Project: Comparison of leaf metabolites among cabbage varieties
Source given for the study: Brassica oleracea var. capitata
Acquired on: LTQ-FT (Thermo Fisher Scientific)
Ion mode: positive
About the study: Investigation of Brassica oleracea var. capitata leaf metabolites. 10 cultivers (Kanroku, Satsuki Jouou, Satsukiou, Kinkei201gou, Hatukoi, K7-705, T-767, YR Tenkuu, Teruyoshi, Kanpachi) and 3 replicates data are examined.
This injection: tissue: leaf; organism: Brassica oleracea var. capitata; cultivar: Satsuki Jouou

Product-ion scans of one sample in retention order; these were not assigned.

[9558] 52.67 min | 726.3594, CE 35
peak_mz	Relative intensity
457.1164	11
583.4288	11
596.4612	100
609.3950	40
613.5441	67
661.5549	15
680.7850	14
695.3942	14
707.4358	27
708.3109	77

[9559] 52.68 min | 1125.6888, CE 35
peak_mz	Relative intensity
995.5784	7
996.6448	6
1039.6387	4
1066.0179	12
1066.7268	74
1067.6558	100
1096.5410	3
1097.6207	4
1106.6278	16
1107.7366	31

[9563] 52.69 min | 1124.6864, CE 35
peak_mz	Relative intensity
864.6316	3
994.5413	5
995.5978	9
1037.7716	3
1038.6399	4
1065.7987	82
1066.6792	100
1096.6428	5
1105.6559	15
1106.6255	31

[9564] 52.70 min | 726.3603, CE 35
peak_mz	Relative intensity
596.4011	100
597.3832	9
608.5192	14
609.3247	34
612.4321	11
613.5298	41
637.2075	8
707.4006	21
708.3439	38
709.4249	11

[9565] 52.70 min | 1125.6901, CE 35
peak_mz	Relative intensity
995.7380	5
996.7224	7
1039.6405	4
1066.0503	16
1066.8171	85
1067.6802	100
1096.5929	3
1097.7323	5
1106.6212	17
1107.6440	30

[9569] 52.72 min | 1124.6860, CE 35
peak_mz	Relative intensity
994.6337	6
995.6768	7
1037.6416	4
1038.6919	4
1065.6095	86
1066.6080	100
1095.6149	3
1096.6121	4
1105.6387	22
1106.5959	26

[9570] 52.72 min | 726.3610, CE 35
peak_mz	Relative intensity
578.0673	10
596.3561	100
609.2301	52
613.2286	55
613.9832	29
617.5389	12
661.4458	11
707.2372	16
707.8933	11
708.5153	52

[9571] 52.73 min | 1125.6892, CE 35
peak_mz	Relative intensity
995.5898	6
996.6445	8
1038.6533	3
1039.6027	5
1065.9202	9
1066.8052	78
1067.6713	100
1097.6906	4
1106.6497	16
1107.6602	31

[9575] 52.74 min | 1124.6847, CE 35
peak_mz	Relative intensity
994.5760	6
995.6406	7
1037.6897	3
1038.6765	3
1065.6394	70
1066.6213	100
1095.6335	2
1096.7427	4
1105.7249	16
1106.6394	25

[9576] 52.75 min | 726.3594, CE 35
peak_mz	Relative intensity
514.5515	8
525.5137	7
596.2900	94
597.5391	9
608.3888	22
609.2840	19
613.3576	37
635.4199	13
707.4304	34
708.2993	100

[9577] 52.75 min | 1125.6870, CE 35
peak_mz	Relative intensity
995.6687	7
996.6050	5
1038.6855	3
1039.5862	3
1066.5961	100
1067.6263	74
1096.5278	4
1097.6383	3
1106.5830	23
1107.6177	19

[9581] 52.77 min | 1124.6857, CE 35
peak_mz	Relative intensity
863.5090	3
994.6174	7
995.6733	6
1037.5957	3
1038.6560	4
1065.6007	100
1066.6060	97
1096.6304	4
1105.6348	20
1106.6327	25

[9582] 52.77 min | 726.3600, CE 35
peak_mz	Relative intensity
341.1906	32
355.0799	38
453.0658	26
513.2075	29
569.4806	33
596.5724	98
609.3891	67
613.3823	100
707.4905	50
708.1779	78

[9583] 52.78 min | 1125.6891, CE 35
peak_mz	Relative intensity
995.6489	6
996.6273	5
1038.6879	3
1039.6040	3
1066.5295	100
1067.6117	74
1096.6074	3
1097.7590	3
1106.6182	21
1107.6455	18

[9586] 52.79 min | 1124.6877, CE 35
peak_mz	Relative intensity
864.5099	2
994.5642	4
995.5405	7
1038.6185	3
1062.5977	2
1065.6611	45
1066.6350	100
1096.6570	4
1105.8274	13
1106.6733	25

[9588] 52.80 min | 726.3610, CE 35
peak_mz	Relative intensity
445.5182	6
514.1039	6
526.3916	6
596.3306	100
597.2462	8
608.9700	43
613.5172	60
614.7062	7
639.7658	6
707.9149	79

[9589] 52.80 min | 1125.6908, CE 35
peak_mz	Relative intensity
995.8362	4
996.7042	5
1039.6104	4
1065.9250	6
1066.6678	59
1067.6240	100
1096.5403	2
1097.6647	5
1106.6733	12
1107.6508	27

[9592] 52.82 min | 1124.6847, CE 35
peak_mz	Relative intensity
994.5818	8
995.6462	7
1037.6768	3
1038.6345	4
1065.6708	100
1066.6335	100
1095.6550	4
1096.5924	4
1105.6704	22
1106.6530	26

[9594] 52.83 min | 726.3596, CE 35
peak_mz	Relative intensity
596.3595	100
597.5500	31
608.3383	35
609.3356	52
613.4979	32
662.2126	9
689.6384	9
707.6389	27
708.2393	62
709.0328	21

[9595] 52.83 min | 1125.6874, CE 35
peak_mz	Relative intensity
995.6262	7
996.6605	7
1039.6495	4
1066.0907	22
1066.8038	96
1067.6653	100
1096.6471	3
1097.6348	4
1106.6213	22
1107.6476	31

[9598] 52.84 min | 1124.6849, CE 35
peak_mz	Relative intensity
994.5564	5
995.5569	8
1037.7041	3
1038.6252	4
1065.6278	56
1066.6266	100
1095.6108	2
1096.6858	4
1105.6604	12
1106.6167	27

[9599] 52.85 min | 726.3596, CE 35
peak_mz	Relative intensity
515.3345	15
596.4492	100
608.5076	25
609.2362	64
613.4905	54
614.3564	10
690.6019	10
707.7224	55
708.3883	33
709.1935	26

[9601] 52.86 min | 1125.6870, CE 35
peak_mz	Relative intensity
995.5393	3
996.5868	6
1039.6315	4
1065.7517	5
1066.6636	43
1067.6299	100
1068.6664	2
1097.7224	4
1106.8315	10
1107.7185	25

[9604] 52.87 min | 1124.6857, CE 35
peak_mz	Relative intensity
994.5515	5
995.5923	8
1037.6541	2
1038.6350	4
1065.6318	60
1066.6200	100
1067.6002	2
1096.6514	3
1105.6536	14
1106.6099	24

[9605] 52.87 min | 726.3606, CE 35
peak_mz	Relative intensity
529.5981	8
596.3947	100
597.5737	42
607.6427	12
609.3610	56
613.4490	32
628.5610	8
632.6288	9
708.1729	59
708.9240	10

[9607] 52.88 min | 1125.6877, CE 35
peak_mz	Relative intensity
995.6123	7
996.5591	7
1038.6228	4
1039.6411	4
1065.9165	13
1066.7059	91
1067.6489	100
1097.7150	4
1106.6920	22
1107.6576	25

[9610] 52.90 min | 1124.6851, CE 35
peak_mz	Relative intensity
994.6193	7
995.5853	8
1037.6744	3
1038.6881	3
1065.6056	97
1066.6261	100
1095.7256	4
1096.6794	3
1105.6743	24
1106.6466	24

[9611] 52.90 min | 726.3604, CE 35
peak_mz	Relative intensity
596.4493	100
597.4832	14
608.3375	10
609.3829	51
611.4460	9
613.4847	55
614.6360	12
695.2485	20
707.5910	30
708.5418	49

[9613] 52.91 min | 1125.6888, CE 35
peak_mz	Relative intensity
995.6274	7
996.6444	4
1038.7063	2
1039.6179	2
1066.5757	100
1067.6255	67
1096.6102	3
1097.6663	2
1106.6233	23
1107.6583	18

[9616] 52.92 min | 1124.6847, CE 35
peak_mz	Relative intensity
994.6290	6
995.5924	8
1037.6783	3
1038.6887	4
1065.6282	65
1066.6162	100
1095.7607	3
1096.8290	4
1105.6602	15
1106.6265	25
